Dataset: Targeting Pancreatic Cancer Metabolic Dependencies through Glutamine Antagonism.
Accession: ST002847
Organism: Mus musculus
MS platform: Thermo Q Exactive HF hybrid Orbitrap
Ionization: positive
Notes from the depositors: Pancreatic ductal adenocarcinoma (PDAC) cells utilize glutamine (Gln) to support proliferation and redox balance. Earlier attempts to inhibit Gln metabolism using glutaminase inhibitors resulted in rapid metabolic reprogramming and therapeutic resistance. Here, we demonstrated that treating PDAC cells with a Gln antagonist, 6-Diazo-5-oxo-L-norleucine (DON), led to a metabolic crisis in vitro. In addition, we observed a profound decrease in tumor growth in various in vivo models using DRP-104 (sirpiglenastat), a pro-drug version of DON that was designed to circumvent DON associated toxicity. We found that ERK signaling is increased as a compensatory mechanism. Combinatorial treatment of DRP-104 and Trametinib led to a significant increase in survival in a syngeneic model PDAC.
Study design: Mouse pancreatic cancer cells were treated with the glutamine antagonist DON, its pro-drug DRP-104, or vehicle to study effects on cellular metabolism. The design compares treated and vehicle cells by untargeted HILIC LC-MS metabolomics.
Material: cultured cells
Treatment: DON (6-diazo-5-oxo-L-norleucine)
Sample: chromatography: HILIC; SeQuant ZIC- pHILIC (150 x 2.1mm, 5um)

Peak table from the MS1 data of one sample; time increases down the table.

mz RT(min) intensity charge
184.0365 12.00 1.4e5 -
207.0582 12.00 1.2e5 -
184.1109 12.00 1.1e5 -
449.0865 12.00 9.1e4 -
78.0514 12.00 7.9e4 -
80.9738 12.00 7.2e4 -
228.1955 12.00 7.0e4 -
198.1239 12.00 6.4e4 -
213.1230 12.00 6.3e4 -
173.0923 12.00 5.7e4 -
118.0378 12.00 5.6e4 -
78.0981 12.00 5.1e4 -
227.1136 12.00 4.9e4 -
78.0450 12.00 4.1e4 -
121.9691 12.02 2.5e5 -
183.3127 12.02 2.1e5 -
284.0319 12.02 1.9e5 -
78.0849 12.02 1.8e5 -
184.8381 12.02 1.8e5 -
121.9672 12.02 1.5e5 -
78.0822 12.02 1.3e5 -
166.0260 12.02 1.2e5 -
140.0108 12.02 1.1e5 -
78.0779 12.02 1.0e5 -
121.9845 12.02 8.9e4 -
528.1708 12.02 7.4e4 -
327.0070 12.02 7.1e4 -
121.9997 12.02 7.0e4 -
231.1335 12.02 6.2e4 -
121.9754 12.02 6.0e4 -
487.7910 12.02 5.9e4 -
171.1380 12.02 5.3e4 -
93.7890 12.02 4.7e4 -
121.9680 12.04 2.6e5 -
78.0625 12.04 2.5e5 -
473.1371 12.04 1.5e5 -
103.9557 12.04 1.5e5 -
423.1811 12.04 1.1e5 -
121.9962 12.04 9.6e4 -
172.1159 12.04 9.2e4 -
121.9832 12.04 8.8e4 -
121.9467 12.04 8.1e4 -
72.0563 12.04 7.9e4 -
121.9621 12.04 7.5e4 -
122.0060 12.04 7.5e4 -
578.2244 12.04 6.5e4 -
246.0789 12.04 6.3e4 -
211.3653 12.04 6.2e4 -
212.2068 12.04 5.4e4 -
323.1436 12.04 5.3e4 -
216.8731 12.04 4.9e4 -
487.0712 12.04 4.8e4 -
144.0655 12.04 4.3e4 -
87.2991 12.04 3.9e4 -
167.0699 12.04 3.5e4 -
122.0136 12.07 2.7e5 -
78.0743 12.07 2.7e5 -
79.0437 12.07 2.2e5 -
183.5304 12.07 2.0e5 -
119.0581 12.07 1.7e5 -
285.1183 12.07 1.6e5 -
78.0963 12.07 1.1e5 -
100.0508 12.07 9.5e4 -
166.0625 12.07 9.1e4 -
91.0296 12.07 7.1e4 -
244.0394 12.07 6.4e4 -
802.6643 12.07 3.6e4 -
78.1200 12.07 3.4e4 -
101.0348 12.09 2.6e5 -
399.1284 12.09 2.5e5 -
78.0631 12.09 2.4e5 -
487.9700 12.09 1.8e5 -
421.1099 12.09 1.8e5 -
212.0389 12.09 1.7e5 -
443.0919 12.09 1.0e5 -
204.0866 12.09 8.7e4 -
427.1494 12.09 8.2e4 -
183.4872 12.09 8.0e4 -
78.0772 12.09 7.8e4 -
257.1489 12.09 7.3e4 -
423.0728 12.09 6.6e4 -
491.1555 12.09 6.0e4 -
488.1485 12.09 5.1e4 -
121.9243 12.09 5.1e4 -
420.3305 12.09 4.8e4 -
78.0289 12.09 4.0e4 -
78.0861 12.12 2.2e5 -
183.4853 12.12 2.1e5 -
198.0522 12.12 2.0e5 -
78.0970 12.12 1.1e5 -
355.2873 12.12 7.1e4 -
183.6619 12.12 6.2e4 -
121.0447 12.12 6.0e4 -
93.7869 12.12 5.6e4 -
238.0446 12.14 2.9e5 -
78.0859 12.14 2.1e5 -
116.0343 12.14 2.0e5 -
74.0243 12.14 1.7e5 -
348.0690 12.14 1.4e5 -
78.0782 12.14 8.9e4 -
109.0762 12.14 8.4e4 -
202.9770 12.14 8.2e4 -
788.6693 12.14 7.5e4 -
122.0020 12.14 7.3e4 -
122.0193 12.14 5.6e4 -
77.0280 12.14 5.5e4 -
361.0738 12.14 4.6e4 -
335.0627 12.14 4.2e4 -
121.9923 12.16 2.9e5 -
263.0491 12.16 2.7e5 -
78.0745 12.16 2.5e5 -
121.9702 12.16 2.4e5 -
340.0270 12.16 1.7e5 -
748.6174 12.16 1.6e5 1
184.1221 12.16 1.5e5 -
166.0265 12.16 1.0e5 -
183.8957 12.16 9.4e4 -
178.0084 12.16 7.6e4 -
122.0040 12.16 7.4e4 -
122.0365 12.16 6.3e4 -
329.0041 12.16 6.2e4 -
111.0555 12.16 6.1e4 -
216.8762 12.16 4.5e4 -
78.0631 12.19 2.4e5 -
309.1283 12.19 2.2e5 -
122.0145 12.19 2.2e5 -
743.1421 12.19 1.1e5 -
391.2829 12.19 8.4e4 -
310.1124 12.19 7.5e4 -
78.0919 12.19 5.8e4 -
276.1661 12.19 5.6e4 -
139.0501 12.19 5.5e4 -
774.5987 12.19 3.9e4 -
121.9256 12.19 3.6e4 -
83.0610 12.21 2.5e5 -
184.8393 12.21 2.0e5 -
204.0869 12.21 1.0e5 -
78.0520 12.21 8.3e4 -
86.0647 12.21 7.9e4 -
765.1250 12.21 7.8e4 -
194.1176 12.21 6.2e4 -
228.2316 12.21 5.2e4 -
213.0945 12.23 1.7e5 -
168.0689 12.23 1.4e5 -
171.1491 12.23 1.3e5 -
582.0586 12.23 1.3e5 -
195.0022 12.23 7.6e4 -
136.0617 12.26 2.1e5 -
78.0752 12.26 1.9e5 -
78.0638 12.26 1.8e5 -
212.1521 12.26 1.2e5 -
212.0400 12.26 1.2e5 -
172.1159 12.26 8.0e4 -
479.2443 12.26 6.6e4 -
78.0526 12.26 6.5e4 -
420.1176 12.26 5.3e4 -
171.1378 12.26 4.7e4 -
78.0865 12.28 1.6e5 -
489.1130 12.28 1.4e5 -
331.1101 12.28 8.4e4 -
184.1034 12.30 1.2e5 -
187.0808 12.30 8.8e4 -
78.0978 12.30 7.3e4 -
185.1218 12.30 4.2e4 -
159.0764 12.32 2.4e5 -
121.9702 12.32 1.6e5 -
194.0844 12.32 1.5e5 -
173.0205 12.32 1.2e5 -
436.0725 12.32 1.1e5 -
253.0076 12.32 9.2e4 -
228.1955 12.32 8.6e4 -
183.3102 12.32 8.3e4 -
207.0587 12.32 4.6e4 -
378.0692 12.32 3.8e4 -
760.6180 12.32 3.4e4 -
176.1029 12.34 2.6e5 -
250.0929 12.34 2.5e5 -
78.0641 12.34 1.4e5 -
78.0869 12.34 1.4e5 -
78.0753 12.34 1.3e5 -
365.1043 12.34 7.2e4 -
360.1487 12.34 7.1e4 -
184.0358 12.34 6.1e4 -
122.0039 12.34 4.1e4 -
227.1748 12.34 3.7e4 -
122.0156 12.36 1.5e5 -
487.9792 12.36 1.3e5 -
271.1029 12.36 1.0e5 -
298.0961 12.36 9.9e4 -
113.0712 12.36 6.3e4 -
237.9107 12.36 5.8e4 -
213.0415 12.36 4.2e4 -
157.0802 12.36 3.6e4 -
121.9925 12.38 2.1e5 -
246.1556 12.38 1.0e5 -
219.0975 12.38 8.8e4 -
140.0108 12.38 8.0e4 -
78.0981 12.38 6.7e4 -
275.0519 12.38 6.5e4 -
193.1330 12.38 5.8e4 -
